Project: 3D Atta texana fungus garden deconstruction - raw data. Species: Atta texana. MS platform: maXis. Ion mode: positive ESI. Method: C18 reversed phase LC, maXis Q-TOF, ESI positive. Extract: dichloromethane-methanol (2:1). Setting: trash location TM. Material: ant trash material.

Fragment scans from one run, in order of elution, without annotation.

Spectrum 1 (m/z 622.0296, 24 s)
| m/z | rel. int. |
|---|---|
| 622.0297 | 100 |
| 540.0066 | 17 |
| 477.9904 | 7 |
| 558.0174 | 6 |
| 475.9932 | 4 |
| 393.9709 | 4 |
| 455.9874 | 4 |
| 413.9774 | 3 |
| 541.0101 | 3 |
| 415.9709 | 3 |
| 331.9532 | 2 |
| 457.9801 | 2 |
| 289.9431 | 2 |
| 351.9586 | 1 |
| 353.9579 | 1 |
| 329.9587 | 1 |
| 373.9644 | 1 |
| 352.9442 | 1 |

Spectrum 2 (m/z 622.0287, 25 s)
| m/z | rel. int. |
|---|---|
| 622.0291 | 100 |
| 540.0062 | 16 |
| 477.9889 | 6 |
| 558.0179 | 6 |
| 393.9710 | 4 |
| 475.9962 | 4 |
| 455.9884 | 3 |
| 413.9764 | 3 |
| 415.9732 | 2 |
| 351.9623 | 2 |
| 541.0104 | 2 |
| 331.9546 | 2 |
| 289.9425 | 1 |
| 457.9802 | 1 |
| 478.9892 | 1 |
| 125.9921 | 1 |
| 353.9558 | 1 |
| 291.9412 | 1 |

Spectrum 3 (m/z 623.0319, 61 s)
| m/z | rel. int. |
|---|---|
| 540.0073 | 100 |
| 623.0322 | 99 |
| 477.9901 | 37 |
| 558.0168 | 36 |
| 475.9969 | 21 |
| 455.9892 | 20 |
| 393.9708 | 19 |
| 415.9741 | 15 |
| 413.9791 | 13 |
| 541.0112 | 12 |
| 331.9555 | 11 |
| 351.9614 | 8 |
| 309.9513 | 5 |
| 290.9277 | 5 |
| 478.9889 | 5 |
| 289.9437 | 4 |
| 373.9626 | 4 |
| 457.9831 | 4 |

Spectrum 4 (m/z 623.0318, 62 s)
| m/z | rel. int. |
|---|---|
| 540.0071 | 100 |
| 623.0323 | 93 |
| 477.9903 | 39 |
| 558.0168 | 33 |
| 393.9715 | 25 |
| 475.9920 | 25 |
| 455.9867 | 22 |
| 413.9773 | 17 |
| 415.9721 | 14 |
| 331.9540 | 14 |
| 541.0087 | 13 |
| 351.9594 | 8 |
| 457.9822 | 8 |
| 289.9428 | 7 |
| 291.9399 | 6 |
| 373.9647 | 5 |
| 353.9536 | 5 |
| 290.9290 | 5 |

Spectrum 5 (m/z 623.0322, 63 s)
| m/z | rel. int. |
|---|---|
| 540.0062 | 100 |
| 623.0316 | 92 |
| 477.9900 | 41 |
| 558.0179 | 35 |
| 393.9706 | 26 |
| 475.9942 | 23 |
| 455.9853 | 22 |
| 415.9744 | 17 |
| 413.9769 | 14 |
| 351.9603 | 12 |
| 541.0101 | 12 |
| 331.9549 | 11 |
| 289.9452 | 8 |
| 457.9796 | 7 |
| 290.9279 | 6 |
| 353.9567 | 6 |
| 373.9651 | 6 |
| 559.0186 | 5 |

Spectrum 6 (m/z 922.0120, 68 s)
| m/z | rel. int. |
|---|---|
| 922.0154 | 100 |
| 789.9857 | 15 |
| 551.0624 | 8 |
| 493.5156 | 7 |
| 227.0878 | 6 |
| 450.0636 | 6 |
| 645.4293 | 6 |
| 282.1035 | 6 |
| 620.1566 | 6 |
| 347.0287 | 6 |
| 464.9901 | 5 |
| 232.0577 | 5 |
| 636.1014 | 5 |
| 163.0875 | 5 |
| 385.0042 | 5 |
| 208.0595 | 5 |

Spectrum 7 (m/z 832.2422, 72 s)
| m/z | rel. int. |
|---|---|
| 299.0625 | 100 |
| 355.0713 | 87 |
| 239.0945 | 84 |
| 356.0726 | 40 |
| 359.0272 | 21 |
| 281.0490 | 21 |
| 301.0626 | 20 |
| 167.0557 | 20 |
| 415.0428 | 18 |
| 225.0397 | 17 |
| 285.0067 | 15 |
| 357.0712 | 15 |
| 149.0408 | 14 |
| 360.0273 | 13 |
| 221.0833 | 11 |
| 418.9956 | 11 |
| 373.0732 | 10 |
| 421.0002 | 10 |

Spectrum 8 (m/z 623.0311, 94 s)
| m/z | rel. int. |
|---|---|
| 540.0063 | 100 |
| 623.0327 | 92 |
| 477.9892 | 44 |
| 558.0167 | 34 |
| 475.9932 | 24 |
| 393.9707 | 22 |
| 455.9878 | 21 |
| 413.9760 | 16 |
| 331.9534 | 15 |
| 415.9719 | 15 |
| 541.0091 | 12 |
| 351.9599 | 8 |
| 289.9427 | 7 |
| 457.9834 | 7 |
| 559.0189 | 6 |
| 329.9582 | 5 |
| 373.9634 | 5 |
| 290.9275 | 5 |

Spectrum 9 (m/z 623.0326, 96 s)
| m/z | rel. int. |
|---|---|
| 540.0056 | 100 |
| 623.0318 | 93 |
| 477.9897 | 42 |
| 558.0164 | 33 |
| 393.9702 | 27 |
| 475.9933 | 26 |
| 455.9879 | 21 |
| 413.9779 | 15 |
| 415.9729 | 15 |
| 331.9540 | 13 |
| 541.0070 | 13 |
| 351.9611 | 9 |
| 289.9429 | 8 |
| 457.9832 | 7 |
| 373.9626 | 5 |
| 287.9486 | 5 |
| 395.9692 | 5 |
| 290.9276 | 5 |

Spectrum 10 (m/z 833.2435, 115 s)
| m/z | rel. int. |
|---|---|
| 355.0711 | 100 |
| 299.0587 | 64 |
| 239.0918 | 40 |
| 357.0719 | 29 |
| 300.0587 | 26 |
| 167.0573 | 26 |
| 225.0414 | 25 |
| 356.0703 | 25 |
| 359.0277 | 18 |
| 211.0922 | 15 |
| 622.0176 | 14 |
| 415.0385 | 13 |
| 149.0476 | 13 |
| 344.9845 | 12 |
| 419.9910 | 12 |
| 429.0818 | 12 |
| 360.0231 | 11 |
| 645.0066 | 11 |

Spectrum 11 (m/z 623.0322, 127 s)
| m/z | rel. int. |
|---|---|
| 623.0323 | 100 |
| 540.0068 | 99 |
| 477.9908 | 43 |
| 558.0164 | 38 |
| 475.9937 | 24 |
| 393.9718 | 23 |
| 455.9874 | 20 |
| 413.9776 | 17 |
| 415.9731 | 16 |
| 541.0082 | 13 |
| 331.9529 | 12 |
| 351.9586 | 9 |
| 457.9823 | 7 |
| 289.9427 | 7 |
| 353.9579 | 6 |
| 333.9500 | 5 |
| 269.9386 | 5 |
| 478.9886 | 5 |

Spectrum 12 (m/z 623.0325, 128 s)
| m/z | rel. int. |
|---|---|
| 540.0066 | 100 |
| 623.0319 | 83 |
| 477.9898 | 42 |
| 558.0173 | 30 |
| 393.9705 | 23 |
| 475.9939 | 22 |
| 455.9871 | 19 |
| 413.9779 | 16 |
| 415.9730 | 14 |
| 331.9539 | 13 |
| 541.0074 | 11 |
| 351.9600 | 9 |
| 289.9436 | 7 |
| 457.9840 | 5 |
| 287.9486 | 5 |
| 559.0180 | 5 |
| 291.9376 | 5 |
| 353.9576 | 5 |

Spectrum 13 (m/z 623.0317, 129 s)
| m/z | rel. int. |
|---|---|
| 540.0060 | 100 |
| 623.0327 | 91 |
| 477.9904 | 40 |
| 558.0164 | 34 |
| 475.9939 | 24 |
| 393.9715 | 21 |
| 455.9896 | 20 |
| 413.9785 | 15 |
| 415.9730 | 14 |
| 331.9544 | 12 |
| 541.0092 | 12 |
| 351.9605 | 9 |
| 457.9841 | 8 |
| 289.9449 | 7 |
| 353.9555 | 6 |
| 373.9655 | 5 |
| 478.9908 | 5 |
| 333.9487 | 5 |

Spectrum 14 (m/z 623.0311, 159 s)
| m/z | rel. int. |
|---|---|
| 540.0056 | 100 |
| 623.0321 | 92 |
| 477.9892 | 38 |
| 558.0162 | 33 |
| 475.9935 | 23 |
| 393.9704 | 20 |
| 455.9870 | 18 |
| 413.9772 | 16 |
| 415.9716 | 14 |
| 331.9533 | 13 |
| 541.0097 | 11 |
| 351.9586 | 8 |
| 289.9423 | 6 |
| 457.9812 | 6 |
| 287.9466 | 6 |
| 353.9517 | 5 |
| 373.9628 | 5 |
| 290.9268 | 5 |

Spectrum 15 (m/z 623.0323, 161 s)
| m/z | rel. int. |
|---|---|
| 623.0327 | 100 |
| 540.0060 | 96 |
| 477.9896 | 45 |
| 558.0172 | 34 |
| 393.9698 | 25 |
| 475.9941 | 24 |
| 455.9877 | 20 |
| 413.9773 | 18 |
| 415.9728 | 16 |
| 331.9545 | 13 |
| 541.0078 | 13 |
| 351.9605 | 9 |
| 289.9446 | 7 |
| 457.9830 | 6 |
| 478.9911 | 5 |
| 311.9472 | 5 |
| 329.9593 | 5 |
| 353.9537 | 5 |

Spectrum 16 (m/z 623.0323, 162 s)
| m/z | rel. int. |
|---|---|
| 540.0065 | 100 |
| 623.0317 | 92 |
| 477.9884 | 40 |
| 558.0174 | 35 |
| 475.9925 | 25 |
| 393.9716 | 24 |
| 455.9871 | 21 |
| 413.9769 | 15 |
| 415.9724 | 14 |
| 541.0104 | 13 |
| 331.9539 | 12 |
| 351.9587 | 10 |
| 457.9846 | 8 |
| 289.9425 | 7 |
| 290.9276 | 6 |
| 291.9381 | 5 |
| 478.9877 | 5 |
| 559.0181 | 5 |

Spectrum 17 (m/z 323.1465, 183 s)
| m/z | rel. int. |
|---|---|
| 323.1439 | 100 |
| 307.1552 | 21 |
| 321.1369 | 20 |
| 305.1351 | 20 |
| 185.0913 | 16 |
| 194.1180 | 16 |
| 201.0881 | 15 |
| 119.0847 | 14 |
| 204.0691 | 13 |
| 265.1008 | 13 |
| 147.1199 | 13 |
| 109.0670 | 12 |
| 275.0894 | 12 |
| 229.0782 | 12 |
| 281.1667 | 11 |
| 207.0518 | 11 |
| 279.1383 | 11 |
| 303.0541 | 10 |

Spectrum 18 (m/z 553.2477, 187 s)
| m/z | rel. int. |
|---|---|
| 553.2476 | 100 |
| 495.2384 | 41 |
| 496.2404 | 13 |
| 323.1450 | 6 |
| 301.0988 | 5 |
| 309.1357 | 5 |
| 125.0588 | 5 |
| 307.1581 | 5 |
| 199.0687 | 5 |
| 551.2368 | 5 |
| 281.1243 | 4 |
| 207.0984 | 4 |
| 167.0706 | 4 |
| 297.1206 | 4 |
| 225.1105 | 4 |
| 438.2316 | 4 |
| 437.2444 | 4 |
| 366.0573 | 3 |

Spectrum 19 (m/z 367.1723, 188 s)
| m/z | rel. int. |
|---|---|
| 367.1711 | 100 |
| 365.1622 | 34 |
| 365.2002 | 15 |
| 285.1473 | 13 |
| 305.1638 | 12 |
| 213.0891 | 11 |
| 191.1091 | 11 |
| 263.1319 | 11 |
| 222.1158 | 10 |
| 219.0993 | 10 |
| 123.0777 | 9 |
| 135.0792 | 9 |
| 229.0872 | 9 |
| 199.1105 | 9 |
| 175.1133 | 9 |
| 112.0718 | 8 |
| 178.0963 | 8 |
| 219.0533 | 8 |

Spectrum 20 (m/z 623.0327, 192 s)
| m/z | rel. int. |
|---|---|
| 540.0063 | 100 |
| 623.0328 | 87 |
| 477.9890 | 37 |
| 558.0175 | 32 |
| 475.9931 | 24 |
| 393.9708 | 22 |
| 455.9870 | 19 |
| 413.9762 | 18 |
| 415.9713 | 13 |
| 331.9539 | 12 |
| 541.0088 | 12 |
| 289.9430 | 8 |
| 457.9834 | 8 |
| 351.9608 | 7 |
| 395.9683 | 5 |
| 269.9353 | 5 |
| 478.9893 | 4 |
| 329.9572 | 4 |

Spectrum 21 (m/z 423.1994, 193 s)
| m/z | rel. int. |
|---|---|
| 423.1950 | 100 |
| 421.1848 | 30 |
| 405.1906 | 24 |
| 149.0594 | 17 |
| 407.1987 | 15 |
| 251.1233 | 15 |
| 169.1032 | 14 |
| 217.1210 | 14 |
| 173.0983 | 13 |
| 191.1040 | 12 |
| 405.2296 | 12 |
| 109.0664 | 12 |
| 213.1245 | 12 |
| 135.0825 | 11 |
| 379.1598 | 11 |
| 233.0770 | 11 |
| 405.1575 | 11 |
| 377.1898 | 10 |

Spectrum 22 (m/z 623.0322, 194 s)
| m/z | rel. int. |
|---|---|
| 540.0065 | 100 |
| 623.0314 | 88 |
| 477.9889 | 39 |
| 558.0159 | 34 |
| 475.9920 | 25 |
| 393.9703 | 25 |
| 455.9883 | 24 |
| 413.9779 | 16 |
| 415.9724 | 14 |
| 331.9533 | 11 |
| 541.0075 | 10 |
| 351.9594 | 9 |
| 457.9829 | 9 |
| 289.9426 | 8 |
| 287.9478 | 6 |
| 333.9495 | 5 |
| 395.9643 | 5 |
| 291.9372 | 5 |

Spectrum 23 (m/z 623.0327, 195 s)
| m/z | rel. int. |
|---|---|
| 540.0056 | 100 |
| 623.0327 | 98 |
| 477.9901 | 42 |
| 558.0164 | 35 |
| 455.9883 | 23 |
| 475.9923 | 22 |
| 393.9700 | 20 |
| 415.9731 | 15 |
| 413.9760 | 15 |
| 541.0104 | 13 |
| 331.9537 | 11 |
| 351.9594 | 9 |
| 289.9434 | 8 |
| 457.9826 | 7 |
| 373.9624 | 6 |
| 353.9552 | 6 |
| 291.9368 | 5 |
| 287.9499 | 5 |

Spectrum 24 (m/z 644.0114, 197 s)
| m/z | rel. int. |
|---|---|
| 641.3018 | 100 |
| 642.3036 | 46 |
| 583.2930 | 30 |
| 584.2903 | 15 |
| 391.1699 | 13 |
| 251.1260 | 12 |
| 351.1396 | 11 |
| 410.2319 | 11 |
| 626.3199 | 10 |
| 321.1309 | 10 |
| 397.1225 | 10 |
| 361.1615 | 9 |
| 406.1285 | 9 |
| 381.1672 | 9 |
| 147.0753 | 8 |
| 530.1841 | 8 |
| 99.0496 | 8 |
| 206.1177 | 8 |

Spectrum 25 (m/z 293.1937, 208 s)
| m/z | rel. int. |
|---|---|
| 248.1181 | 100 |
| 230.1065 | 83 |
| 257.1154 | 24 |
| 212.0941 | 13 |
| 275.1323 | 11 |
| 249.1202 | 9 |
| 231.1080 | 7 |
| 280.1302 | 7 |
| 239.1035 | 6 |
| 231.1385 | 5 |
| 271.1296 | 5 |
| 253.1221 | 5 |
| 189.0778 | 4 |
| 259.1313 | 4 |
| 171.0784 | 4 |
| 110.0602 | 4 |
| 194.0850 | 4 |
| 232.1101 | 4 |

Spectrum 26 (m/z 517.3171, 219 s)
| m/z | rel. int. |
|---|---|
| 517.3124 | 100 |
| 500.2964 | 19 |
| 207.1012 | 18 |
| 187.1120 | 18 |
| 173.1371 | 16 |
| 147.1149 | 16 |
| 163.1184 | 16 |
| 159.1134 | 16 |
| 149.0941 | 15 |
| 501.2522 | 15 |
| 125.0916 | 14 |
| 197.1349 | 14 |
| 151.0755 | 14 |
| 247.1373 | 14 |
| 95.0503 | 13 |
| 215.0441 | 13 |
| 309.1561 | 12 |
| 161.1272 | 12 |

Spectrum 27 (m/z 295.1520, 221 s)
| m/z | rel. int. |
|---|---|
| 295.1511 | 100 |
| 133.0952 | 12 |
| 137.1294 | 10 |
| 199.1391 | 10 |
| 137.0961 | 9 |
| 107.0814 | 7 |
| 231.1383 | 7 |
| 196.1298 | 7 |
| 197.0860 | 7 |
| 201.1229 | 7 |
| 180.0962 | 7 |
| 173.0944 | 6 |
| 253.0700 | 6 |
| 211.1208 | 6 |
| 105.0666 | 6 |
| 203.0997 | 5 |
| 251.1131 | 5 |
| 213.1267 | 5 |

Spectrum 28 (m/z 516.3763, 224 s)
| m/z | rel. int. |
|---|---|
| 199.1441 | 100 |
| 171.1498 | 67 |
| 201.1640 | 17 |
| 298.2100 | 16 |
| 200.1450 | 8 |
| 172.1516 | 6 |
| 498.3623 | 4 |
| 497.2655 | 4 |
| 202.1680 | 4 |
| 109.0636 | 3 |
| 145.1039 | 3 |
| 300.2259 | 3 |
| 257.1552 | 3 |
| 159.1214 | 3 |
| 253.1930 | 3 |
| 225.1327 | 3 |
| 277.1072 | 3 |
| 277.1482 | 3 |

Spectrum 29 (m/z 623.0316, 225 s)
| m/z | rel. int. |
|---|---|
| 540.0062 | 100 |
| 623.0319 | 89 |
| 477.9898 | 40 |
| 558.0176 | 31 |
| 393.9710 | 24 |
| 455.9874 | 22 |
| 475.9940 | 20 |
| 413.9779 | 14 |
| 415.9729 | 13 |
| 331.9539 | 12 |
| 541.0059 | 11 |
| 351.9600 | 8 |
| 457.9853 | 7 |
| 289.9449 | 7 |
| 287.9474 | 7 |
| 291.9389 | 5 |
| 329.9564 | 5 |
| 559.0220 | 4 |

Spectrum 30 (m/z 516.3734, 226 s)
| m/z | rel. int. |
|---|---|
| 199.1454 | 100 |
| 171.1486 | 63 |
| 201.1615 | 15 |
| 298.2141 | 14 |
| 200.1506 | 10 |
| 172.1538 | 5 |
| 253.1963 | 5 |
| 480.3457 | 4 |
| 300.2251 | 4 |
| 175.1091 | 4 |
| 217.1551 | 3 |
| 187.1459 | 3 |
| 213.1194 | 3 |
| 147.0779 | 3 |
| 183.1224 | 3 |
| 159.1165 | 3 |
| 161.0942 | 3 |
| 299.2260 | 3 |
